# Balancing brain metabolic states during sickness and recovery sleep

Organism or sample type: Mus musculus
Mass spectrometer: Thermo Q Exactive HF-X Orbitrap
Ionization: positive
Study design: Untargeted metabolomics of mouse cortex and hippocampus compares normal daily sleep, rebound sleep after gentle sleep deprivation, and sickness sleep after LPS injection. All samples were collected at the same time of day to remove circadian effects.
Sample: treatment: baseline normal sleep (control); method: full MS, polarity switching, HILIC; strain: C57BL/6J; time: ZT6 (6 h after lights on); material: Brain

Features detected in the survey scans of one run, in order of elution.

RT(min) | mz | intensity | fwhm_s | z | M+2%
13.09 | 176.967 | 8.9e5 | 25 | - | -
13.09 | 336.914 | 5.1e5 | 10 | - | -
13.09 | 212.089 | 4.3e5 | 31 | - | -
13.09 | 212.070 | 3.6e5 | 13 | - | -
13.09 | 352.881 | 3.4e5 | 13 | - | -
13.09 | 902.809 | 2.7e5 | 47 | - | -
13.09 | 126.074 | 1.2e5 | 17 | - | -
13.13 | 119.085 | 2.5e5 | 7 | - | -
13.13 | 512.879 | 1.2e5 | 9 | - | -
13.15 | 98.984 | 1.6e6 | 10 | - | -
13.15 | 176.289 | 1.2e5 | 30 | - | -
13.17 | 167.143 | 1.5e5 | 22 | - | -
13.17 | 400.244 | 1.4e5 | 82 | - | -
13.18 | 132.102 | 2.3e6 | 13 | - | -
13.20 | 352.924 | 5.1e5 | 33 | - | -
13.20 | 188.128 | 1.8e5 | 31 | - | -
13.22 | 176.953 | 6.3e5 | 10 | - | -
13.22 | 119.085 | 2.4e5 | 28 | - | -
13.26 | 212.103 | 2.3e5 | 31 | - | -
13.28 | 132.102 | 2.1e6 | 3 | - | -
13.30 | 193.976 | 2.9e5 | 11 | - | -
13.32 | 905.773 | 1.3e5 | 35 | - | -
13.33 | 128.107 | 1.8e6 | 7 | - | -
13.37 | 135.101 | 2.5e6 | 6 | - | -
13.37 | 176.990 | 8.2e5 | 10 | - | -
13.39 | 536.884 | 6.8e5 | 147 | - | -
13.39 | 193.993 | 3.4e5 | 13 | - | -
13.39 | 352.988 | 3.4e5 | 12 | - | -
13.39 | 95.997 | 2.2e5 | 27 | - | -
13.39 | 360.920 | 2.2e5 | 69 | - | -
13.43 | 135.102 | 2.7e6 | 17 | - | -
13.43 | 551.870 | 1.7e5 | 127 | - | -
13.45 | 86.060 | 1.0e6 | 226 | - | -
13.45 | 212.090 | 4.0e5 | 45 | - | -
13.45 | 193.993 | 3.7e5 | 38 | - | -
13.45 | 130.065 | 1.7e5 | 29 | - | -
13.47 | 122.081 | 2.8e6 | 8 | - | -
13.47 | 128.107 | 1.9e6 | 7 | - | -
13.47 | 176.991 | 7.1e5 | 7 | - | -
13.47 | 176.978 | 3.5e5 | 11 | - | -
13.47 | 178.058 | 1.2e5 | 46 | - | -
13.48 | 212.070 | 3.4e5 | 12 | - | -
13.50 | 176.952 | 8.0e5 | 12 | - | -
13.50 | 683.018 | 3.6e5 | 10 | - | -
13.50 | 352.882 | 3.2e5 | 12 | - | -
13.50 | 858.982 | 2.3e5 | 10 | - | -
13.52 | 124.087 | 1.7e6 | 17 | - | -
13.52 | 137.103 | 1.5e6 | 11 | - | -
13.52 | 90.095 | 7.3e5 | 10 | - | -
13.52 | 213.095 | 3.5e5 | 169 | - | -
13.52 | 331.091 | 2.4e5 | 11 | - | -
13.54 | 176.976 | 8.5e5 | 24 | - | -
13.54 | 507.054 | 8.5e5 | 11 | - | -
13.54 | 352.948 | 4.2e5 | 21 | - | -
13.56 | 176.990 | 7.8e5 | 7 | - | -
13.56 | 154.124 | 1.6e5 | 8 | - | -
13.58 | 902.794 | 1.2e5 | 18 | - | -
13.60 | 122.081 | 2.7e6 | 7 | - | -
13.60 | 135.102 | 2.5e6 | 25 | - | -
13.60 | 408.854 | 1.4e5 | 13 | - | -
13.60 | 214.102 | 1.2e5 | 92 | - | -
13.61 | 95.997 | 2.0e5 | 8 | - | -
13.61 | 137.096 | 1.3e5 | 56 | - | -
13.61 | 92.058 | 1.2e5 | 11 | - | -
13.65 | 98.984 | 1.4e6 | 11 | - | -
13.65 | 212.089 | 4.7e5 | 40 | - | -
13.65 | 193.993 | 3.9e5 | 19 | - | -
13.65 | 176.984 | 2.2e5 | 13 | - | -
13.65 | 176.956 | 1.4e5 | 11 | - | -
13.65 | 174.113 | 1.2e5 | 38 | - | -
13.67 | 132.102 | 2.6e6 | 8 | - | -
13.67 | 124.087 | 1.8e6 | 4 | - | -
13.69 | 944.761 | 5.2e5 | 10 | - | -
13.69 | 594.838 | 1.7e5 | 8 | - | -
13.69 | 790.779 | 1.4e5 | 9 | - | -
13.71 | 433.896 | 2.5e6 | 10 | - | -
13.71 | 768.797 | 1.4e6 | 10 | 1 | 8
13.71 | 274.959 | 1.3e6 | 10 | - | -
13.71 | 176.990 | 7.9e5 | 6 | - | -
13.71 | 673.795 | 2.5e5 | 8 | - | -
13.71 | 416.870 | 1.6e5 | 6 | - | -
13.71 | 752.766 | 1.4e5 | 11 | - | -
13.71 | 262.888 | 1.4e5 | 10 | - | -
13.71 | 792.743 | 1.3e5 | 9 | - | -
13.71 | 928.730 | 1.3e5 | 8 | - | -
13.73 | 122.081 | 2.9e6 | 9 | - | -
13.73 | 128.107 | 2.1e6 | 15 | - | -
13.73 | 124.087 | 1.9e6 | 21 | - | -
13.73 | 609.860 | 5.0e5 | 10 | - | -
13.73 | 212.119 | 3.4e5 | 7 | - | -
13.73 | 614.816 | 1.9e5 | 11 | - | -
13.73 | 259.937 | 1.6e5 | 9 | - | -
13.73 | 576.802 | 1.3e5 | 8 | - | -
13.75 | 417.865 | 1.4e6 | 10 | - | -
13.75 | 176.991 | 8.0e5 | 8 | - | -
13.75 | 434.891 | 4.9e5 | 10 | - | -
13.75 | 593.828 | 4.7e5 | 9 | - | -
13.75 | 352.989 | 2.6e5 | 12 | - | -
13.75 | 832.732 | 2.5e5 | 8 | - | -
13.75 | 212.103 | 2.1e5 | 42 | - | -
13.75 | 785.823 | 1.6e5 | 11 | - | -
13.76 | 438.852 | 1.2e5 | 9 | - | -
13.78 | 124.097 | 2.2e6 | 26 | - | -
13.80 | 132.102 | 2.2e6 | 10 | - | -
13.80 | 176.976 | 8.8e5 | 57 | - | -
13.82 | 354.925 | 1.3e6 | 10 | - | -
13.82 | 672.800 | 6.9e5 | 10 | - | -
13.82 | 339.903 | 2.1e5 | 10 | - | -
13.82 | 694.782 | 1.6e5 | 11 | - | -
13.84 | 689.826 | 8.9e5 | 10 | - | -
13.84 | 176.952 | 8.9e5 | 13 | - | -
13.84 | 212.070 | 3.7e5 | 13 | - | -
13.84 | 496.836 | 3.5e5 | 11 | - | -
13.84 | 193.976 | 3.1e5 | 24 | - | -
13.84 | 352.880 | 2.9e5 | 12 | - | -
13.84 | 342.854 | 1.9e5 | 8 | - | -
13.84 | 518.818 | 1.8e5 | 10 | - | -
13.84 | 515.867 | 1.3e5 | 11 | - | -
13.86 | 865.790 | 1.8e5 | 9 | - | -
13.88 | 98.984 | 1.5e6 | 13 | - | -
13.88 | 848.763 | 8.6e5 | 10 | - | -
13.88 | 176.989 | 6.0e5 | 6 | - | -
13.88 | 176.977 | 4.4e5 | 18 | - | -
13.88 | 193.993 | 3.8e5 | 16 | - | -
13.88 | 352.951 | 1.9e5 | 15 | - | -
13.91 | 212.089 | 3.9e5 | 24 | - | -
13.91 | 193.993 | 3.0e5 | 8 | - | -
13.93 | 122.081 | 2.6e6 | 13 | - | -
13.93 | 176.991 | 8.1e5 | 9 | - | -
13.93 | 163.039 | 1.3e5 | 21 | - | -
13.93 | 85.051 | 1.2e5 | 69 | - | -
13.95 | 138.105 | 2.2e5 | 13 | - | -
13.95 | 728.822 | 1.4e5 | 40 | - | -
13.97 | 184.130 | 4.6e5 | 13 | - | -
13.97 | 95.997 | 2.0e5 | 16 | - | -
13.99 | 184.124 | 1.2e6 | 12 | - | -
13.99 | 175.119 | 3.3e5 | 13 | - | -
14.03 | 193.976 | 2.8e5 | 9 | - | -
14.03 | 95.996 | 2.0e5 | 10 | - | -
14.03 | 185.106 | 2.0e5 | 12 | - | -
14.03 | 234.185 | 1.4e5 | 103 | - | -
14.05 | 124.087 | 1.6e6 | 7 | - | -
14.05 | 212.070 | 3.7e5 | 8 | - | -
14.05 | 176.985 | 2.1e5 | 12 | - | -
14.05 | 176.960 | 1.9e5 | 19 | - | -
14.06 | 176.989 | 8.4e5 | 6 | - | -
14.06 | 352.985 | 2.7e5 | 10 | - | -
14.06 | 726.831 | 2.5e5 | 62 | - | -
14.08 | 135.101 | 2.4e6 | 19 | - | -
14.08 | 98.984 | 1.4e6 | 15 | - | -
14.08 | 352.925 | 4.4e5 | 45 | - | -
14.10 | 352.947 | 4.5e5 | 38 | - | -
14.10 | 352.989 | 3.4e5 | 26 | - | -
14.12 | 194.021 | 2.5e5 | 9 | - | -
14.12 | 352.914 | 1.6e5 | 26 | - | -
14.14 | 219.994 | 1.9e5 | 115 | - | -
14.16 | 124.087 | 1.6e6 | 15 | - | -
14.16 | 377.947 | 1.7e5 | 199 | - | -
14.18 | 193.994 | 3.2e5 | 17 | - | -
14.20 | 176.954 | 2.4e5 | 4 | - | -
14.21 | 104.107 | 2.9e5 | 7 | - | -
14.21 | 194.004 | 1.5e5 | 17 | - | -
14.23 | 897.853 | 1.2e5 | 28 | - | -
14.25 | 176.991 | 7.7e5 | 9 | - | -
14.25 | 212.071 | 3.7e5 | 7 | - | -
14.27 | 176.952 | 8.3e5 | 16 | - | -
14.27 | 352.880 | 3.0e5 | 12 | - | -
14.29 | 98.984 | 1.5e6 | 11 | - | -
14.29 | 212.089 | 3.7e5 | 35 | - | -
14.31 | 168.069 | 1.9e5 | 28 | - | -
14.33 | 132.102 | 2.4e6 | 9 | 1 | -
14.33 | 212.119 | 3.6e5 | 20 | - | -
14.33 | 194.019 | 3.0e5 | 21 | - | -
14.33 | 212.103 | 1.9e5 | 34 | - | -
14.35 | 124.097 | 2.3e6 | 74 | - | -
14.35 | 176.967 | 8.7e5 | 37 | - | -
14.35 | 193.993 | 3.3e5 | 28 | - | -
14.35 | 95.996 | 1.9e5 | 16 | - | -
14.35 | 153.131 | 1.2e5 | 44 | - | -
14.36 | 176.953 | 7.5e5 | 6 | - | -
14.36 | 584.818 | 1.9e5 | 111 | - | -
14.38 | 213.185 | 1.2e5 | 45 | - | -
14.40 | 124.087 | 1.5e6 | 16 | - | -
14.42 | 128.107 | 1.6e6 | 12 | - | -
14.42 | 176.967 | 9.4e5 | 26 | - | -
14.42 | 176.990 | 7.9e5 | 9 | - | -
14.42 | 176.951 | 7.1e5 | 5 | - | -
14.42 | 174.113 | 1.4e5 | 74 | - | -
14.44 | 135.101 | 2.8e6 | 15 | - | -
14.44 | 119.085 | 2.7e5 | 88 | - | -
14.48 | 352.882 | 3.4e5 | 7 | - | -
14.48 | 352.991 | 2.8e5 | 7 | - | -
14.48 | 194.021 | 2.4e5 | 7 | - | -
14.48 | 95.997 | 2.1e5 | 16 | - | -
14.48 | 581.809 | 1.9e5 | 8 | - | -
14.48 | 84.044 | 1.3e5 | 26 | - | -
14.48 | 446.872 | 1.2e5 | 7 | - | -
14.50 | 193.976 | 2.9e5 | 14 | - | -
14.55 | 176.967 | 9.3e5 | 19 | - | -
14.55 | 176.990 | 7.9e5 | 10 | - | -
14.55 | 212.101 | 4.2e5 | 146 | - | -
14.55 | 212.090 | 4.1e5 | 11 | - | -
14.55 | 194.003 | 3.7e5 | 75 | - | -
14.55 | 193.993 | 3.4e5 | 11 | - | -
14.55 | 393.907 | 2.0e5 | 93 | - | -
14.57 | 135.101 | 2.2e6 | 9 | - | -
14.57 | 352.948 | 4.9e5 | 29 | - | -
14.57 | 535.888 | 1.9e5 | 57 | - | -
14.59 | 176.991 | 5.0e5 | 3 | - | -
14.63 | 394.891 | 8.4e5 | 122 | - | -
14.65 | 176.951 | 6.5e5 | 12 | - | -
14.65 | 352.924 | 5.2e5 | 17 | - | -
14.65 | 193.992 | 3.5e5 | 15 | - | -
14.65 | 193.993 | 3.2e5 | 10 | - | -
14.65 | 164.067 | 1.7e5 | 23 | - | -
14.65 | 194.005 | 1.3e5 | 14 | - | -
14.66 | 212.089 | 4.3e5 | 43 | - | -
14.70 | 176.976 | 8.6e5 | 21 | - | -
14.70 | 352.947 | 4.5e5 | 28 | - | -
14.70 | 212.089 | 3.9e5 | 25 | - | -
14.70 | 352.956 | 1.3e5 | 24 | - | -
14.72 | 122.081 | 2.5e6 | 8 | - | -
14.74 | 148.060 | 1.2e5 | 119 | - | -
14.76 | 95.996 | 1.9e5 | 12 | - | -
14.78 | 135.101 | 2.5e6 | 12 | - | -
14.78 | 124.087 | 1.4e6 | 10 | - | -
14.78 | 212.121 | 3.0e5 | 20 | - | -
14.80 | 193.976 | 3.1e5 | 5 | - | -
14.80 | 352.991 | 2.7e5 | 20 | - | -
14.81 | 176.952 | 8.5e5 | 18 | - | -
14.85 | 728.806 | 8.7e5 | 114 | 1 | -
14.85 | 176.990 | 7.3e5 | 9 | - | -
14.85 | 176.951 | 4.8e5 | 4 | - | -
14.87 | 122.081 | 2.7e6 | 6 | - | -
14.87 | 195.088 | 4.0e5 | 294 | - | -
14.89 | 132.102 | 2.6e6 | 20 | - | -
14.89 | 352.924 | 5.4e5 | 11 | - | -
14.89 | 212.090 | 4.7e5 | 26 | - | -
14.91 | 171.113 | 2.5e6 | 69 | - | -
14.91 | 124.087 | 1.5e6 | 12 | - | -
14.93 | 212.070 | 3.9e5 | 12 | - | -
14.95 | 193.993 | 2.7e5 | 15 | - | -
14.95 | 228.123 | 1.5e5 | 59 | - | -
14.96 | 122.081 | 2.7e6 | 6 | - | -
14.96 | 212.105 | 1.4e5 | 26 | - | -
14.98 | 98.984 | 1.3e6 | 10 | - | -
15.00 | 176.976 | 8.5e5 | 53 | - | -
15.00 | 352.947 | 4.3e5 | 32 | - | -
15.06 | 176.990 | 7.6e5 | 6 | - | -
15.06 | 212.119 | 3.6e5 | 42 | - | -
15.06 | 352.987 | 3.4e5 | 29 | - | -
15.06 | 239.106 | 2.0e5 | 21 | - | -
15.06 | 176.984 | 1.9e5 | 18 | - | -
15.08 | 176.967 | 9.1e5 | 18 | - | -
15.08 | 352.924 | 6.1e5 | 14 | - | -
15.10 | 135.102 | 2.4e6 | 5 | - | -
15.10 | 98.984 | 1.2e6 | 6 | - | -
15.10 | 193.993 | 3.8e5 | 15 | - | -
15.10 | 253.964 | 2.2e5 | 48 | - | -
15.13 | 176.957 | 1.7e5 | 26 | - | -
15.15 | 95.997 | 2.2e5 | 35 | - | -
15.15 | 119.085 | 2.0e5 | 6 | - | -
15.15 | 179.106 | 1.3e5 | 125 | - | -
15.19 | 98.984 | 1.4e6 | 6 | - | -
15.19 | 177.974 | 1.2e6 | 99 | - | -
15.19 | 728.822 | 2.0e5 | 15 | - | -
15.21 | 176.967 | 9.8e5 | 25 | - | -
15.21 | 176.952 | 8.0e5 | 23 | - | -
15.21 | 193.993 | 3.5e5 | 34 | - | -
15.23 | 212.089 | 4.5e5 | 24 | - | -
15.25 | 122.081 | 2.7e6 | 20 | - | -
15.25 | 135.101 | 2.5e6 | 7 | - | -
15.25 | 176.990 | 7.6e5 | 10 | - | -
15.25 | 139.050 | 1.4e5 | 44 | - | -
15.25 | 596.851 | 1.2e5 | 45 | - | -
15.26 | 176.958 | 2.0e5 | 10 | - | -
15.28 | 193.976 | 3.0e5 | 28 | - | -
15.30 | 132.102 | 2.2e6 | 7 | - | -
15.36 | 132.102 | 2.3e6 | 9 | - | -
15.36 | 124.087 | 1.4e6 | 21 | - | -
15.36 | 352.948 | 5.1e5 | 34 | - | -
15.38 | 98.984 | 1.5e6 | 12 | - | -
15.38 | 352.922 | 5.3e5 | 46 | - | -
15.38 | 236.938 | 3.0e5 | 191 | - | -
15.38 | 119.085 | 2.8e5 | 15 | - | -
15.40 | 167.143 | 1.3e5 | 53 | - | -
15.41 | 176.977 | 4.2e5 | 30 | - | -
15.41 | 352.951 | 2.1e5 | 25 | - | -
15.41 | 129.055 | 1.2e5 | 86 | - | -
15.43 | 171.113 | 2.5e6 | 11 | - | -
15.43 | 254.948 | 4.7e5 | 123 | - | -
15.43 | 194.004 | 1.4e5 | 34 | - | -
15.43 | 176.986 | 1.4e5 | 10 | - | -
15.47 | 122.081 | 2.9e6 | 20 | - | -
15.47 | 132.102 | 2.4e6 | 19 | - | -
15.47 | 194.003 | 3.1e5 | 38 | - | -
15.47 | 882.830 | 1.2e5 | 117 | - | -
15.51 | 98.984 | 1.3e6 | 7 | - | -
15.53 | 176.991 | 7.4e5 | 14 | - | -
15.53 | 176.954 | 5.7e5 | 10 | - | -
15.53 | 69.070 | 1.5e5 | 7 | - | -
15.53 | 120.065 | 1.4e5 | 59 | - | -
15.53 | 200.173 | 1.4e5 | 26 | - | -
15.53 | 371.101 | 1.3e5 | 68 | - | -
15.55 | 411.917 | 4.4e5 | 114 | - | -
15.55 | 271.975 | 2.9e5 | 21 | - | -
15.55 | 176.978 | 2.4e5 | 24 | - | -
15.55 | 163.039 | 1.3e5 | 24 | - | -
15.56 | 176.967 | 8.9e5 | 18 | - | -
15.56 | 212.089 | 4.8e5 | 18 | - | -
15.58 | 552.844 | 2.1e6 | 117 | 1 | -
15.58 | 136.022 | 1.5e6 | 141 | - | -
15.58 | 176.967 | 7.5e5 | 21 | - | -
15.58 | 352.925 | 4.6e5 | 26 | - | -
15.58 | 212.090 | 3.7e5 | 32 | - | -
15.60 | 124.097 | 2.3e6 | 6 | - | -
15.60 | 98.984 | 1.4e6 | 9 | - | -
15.60 | 566.854 | 1.4e5 | 74 | - | -
15.60 | 83.085 | 1.3e5 | 42 | - | -
15.62 | 176.952 | 7.3e5 | 15 | - | -
15.62 | 212.071 | 3.5e5 | 25 | - | -
15.62 | 352.883 | 3.2e5 | 41 | - | -
15.62 | 390.890 | 1.9e5 | 102 | - | -
15.62 | 176.980 | 1.6e5 | 26 | - | -
15.62 | 176.985 | 1.5e5 | 16 | - | -
15.62 | 572.815 | 1.2e5 | 35 | - | -
15.64 | 214.927 | 5.0e5 | 116 | - | -
15.64 | 212.101 | 4.1e5 | 38 | - | -
15.66 | 742.818 | 1.4e5 | 78 | - | -
15.70 | 193.977 | 2.7e5 | 30 | - | -
15.71 | 176.968 | 5.1e5 | 11 | - | -
15.73 | 726.845 | 1.5e6 | 10 | 1 | 5
15.73 | 902.809 | 6.1e5 | 9 | - | -
15.73 | 574.826 | 4.0e5 | 15 | - | -
15.73 | 212.090 | 3.2e5 | 10 | - | -
15.73 | 193.993 | 2.1e5 | 16 | - | -
15.73 | 750.789 | 1.9e5 | 17 | - | -
15.73 | 926.754 | 1.5e5 | 19 | - | -
15.73 | 558.866 | 1.5e5 | 12 | - | -
15.75 | 194.020 | 2.5e5 | 44 | - | -
15.75 | 416.873 | 2.3e5 | 10 | - | -
15.75 | 574.839 | 1.4e5 | 14 | - | -
15.77 | 122.081 | 2.6e6 | 33 | - | -
15.77 | 748.827 | 1.4e6 | 7 | - | -
15.77 | 924.791 | 4.1e5 | 7 | - | -
15.77 | 596.808 | 3.1e5 | 7 | - | -
15.77 | 212.121 | 2.1e5 | 12 | - | -
15.77 | 772.771 | 1.3e5 | 5 | - | -
15.79 | 152.128 | 1.7e6 | 50 | - | -
15.79 | 770.808 | 1.3e6 | 6 | - | -
15.79 | 946.772 | 4.7e5 | 6 | - | -
15.79 | 968.754 | 3.0e5 | 6 | - | -
15.79 | 438.855 | 2.2e5 | 8 | - | -
15.79 | 276.930 | 2.0e5 | 10 | - | -
15.79 | 398.875 | 1.7e5 | 8 | - | -
15.81 | 594.844 | 2.5e6 | 7 | - | -
15.81 | 264.899 | 2.3e6 | 3 | - | -
15.81 | 124.097 | 2.2e6 | 18 | - | -
15.81 | 792.791 | 1.1e6 | 5 | - | -
15.81 | 814.772 | 7.9e5 | 6 | - | -
15.83 | 616.826 | 2.1e6 | 6 | - | -
15.83 | 638.808 | 2.0e6 | 6 | - | -
15.83 | 858.736 | 7.0e5 | 5 | - | -
15.83 | 836.754 | 5.5e5 | 7 | - | -
15.83 | 202.924 | 3.7e5 | 32 | - | -
15.85 | 682.772 | 1.6e6 | 5 | - | -
15.85 | 484.826 | 1.5e6 | 7 | - | -
15.85 | 660.790 | 1.5e6 | 6 | - | -
15.85 | 704.754 | 7.2e5 | 6 | - | -
15.85 | 880.718 | 5.2e5 | 6 | - | -
15.85 | 902.700 | 5.2e5 | 5 | - | -
15.85 | 766.754 | 4.1e5 | 6 | - | -
15.85 | 726.736 | 3.2e5 | 3 | - | -
15.85 | 283.943 | 3.2e5 | 27 | - | -
15.85 | 224.906 | 1.3e5 | 12 | - | -
15.87 | 546.827 | 9.5e5 | 7 | - | -
15.87 | 506.808 | 8.4e5 | 7 | - | -
15.87 | 410.881 | 7.0e5 | 25 | - | -
15.87 | 590.791 | 6.7e5 | 7 | - | -
15.87 | 348.881 | 6.6e5 | 25 | - | -
15.87 | 568.809 | 5.6e5 | 7 | - | -
15.87 | 630.809 | 5.1e5 | 8 | - | -
15.87 | 696.755 | 4.2e5 | 8 | - | -
15.87 | 674.773 | 3.8e5 | 7 | - | -
15.87 | 652.791 | 3.4e5 | 6 | - | -
15.87 | 736.773 | 3.0e5 | 8 | - | -
15.87 | 546.801 | 3.0e5 | 7 | - | -
15.87 | 850.736 | 2.8e5 | 7 | - | -
15.87 | 820.756 | 2.3e5 | 7 | - | -
15.87 | 798.774 | 2.0e5 | 10 | - | -
15.87 | 894.701 | 1.7e5 | 5 | - | -
15.87 | 550.772 | 1.3e5 | 6 | - | -
15.88 | 494.864 | 6.2e5 | 24 | - | -
15.88 | 370.863 | 5.7e5 | 24 | - | -
15.88 | 516.845 | 3.7e5 | 24 | - | -
15.88 | 612.773 | 3.4e5 | 7 | - | -
15.88 | 758.755 | 2.8e5 | 8 | - | -
15.88 | 714.791 | 2.5e5 | 7 | - | -
15.88 | 718.737 | 2.4e5 | 8 | - | -
15.88 | 842.738 | 1.7e5 | 9 | - | -
